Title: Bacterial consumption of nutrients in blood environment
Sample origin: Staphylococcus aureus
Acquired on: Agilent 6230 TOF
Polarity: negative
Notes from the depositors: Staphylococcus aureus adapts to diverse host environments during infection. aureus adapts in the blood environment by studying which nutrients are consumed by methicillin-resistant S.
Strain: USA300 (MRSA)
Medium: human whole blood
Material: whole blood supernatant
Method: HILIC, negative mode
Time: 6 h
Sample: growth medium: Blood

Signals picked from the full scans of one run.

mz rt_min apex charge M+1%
400.898 17.37 6.5e3 - -
360.887 17.41 6.4e3 - -
250.962 17.44 1.2e4 - -
206.961 17.44 6.0e3 - -
444.889 17.46 8.2e3 - -
422.862 17.46 6.8e3 - -
160.974 17.47 1.0e4 - -
252.939 17.47 7.5e3 - -
206.958 17.47 7.4e3 - -
460.867 17.47 7.2e3 - -
318.932 17.47 6.5e3 - -
474.868 17.51 6.3e3 - -
338.905 17.51 5.9e3 - -
128.971 17.52 1.5e4 - -
175.967 17.52 6.6e3 - -
284.948 17.52 6.1e3 - -
407.899 17.52 6.0e3 - -
284.942 17.54 6.3e3 - -
198.965 17.56 1.2e4 - -
1037.992 17.56 8.6e3 - -
300.910 17.57 1.4e4 - -
262.928 17.57 9.2e3 - -
522.839 17.57 6.8e3 - -
424.894 17.59 6.7e3 - -
490.864 17.59 5.9e3 - -
470.861 17.61 6.0e3 - -
1038.012 17.62 7.5e3 - -
498.839 17.62 6.6e3 - -
281.939 17.64 9.5e3 - -
466.873 17.64 7.5e3 - -
482.860 17.64 6.8e3 - -
290.933 17.69 9.0e3 - -
452.859 17.69 7.4e3 - -
294.947 17.71 6.8e3 - -
262.930 17.72 9.3e3 - -
434.869 17.72 6.0e3 - -
522.832 17.74 8.1e3 - -
338.901 17.74 7.0e3 - -
424.893 17.74 6.5e3 - -
460.864 17.74 6.3e3 - -
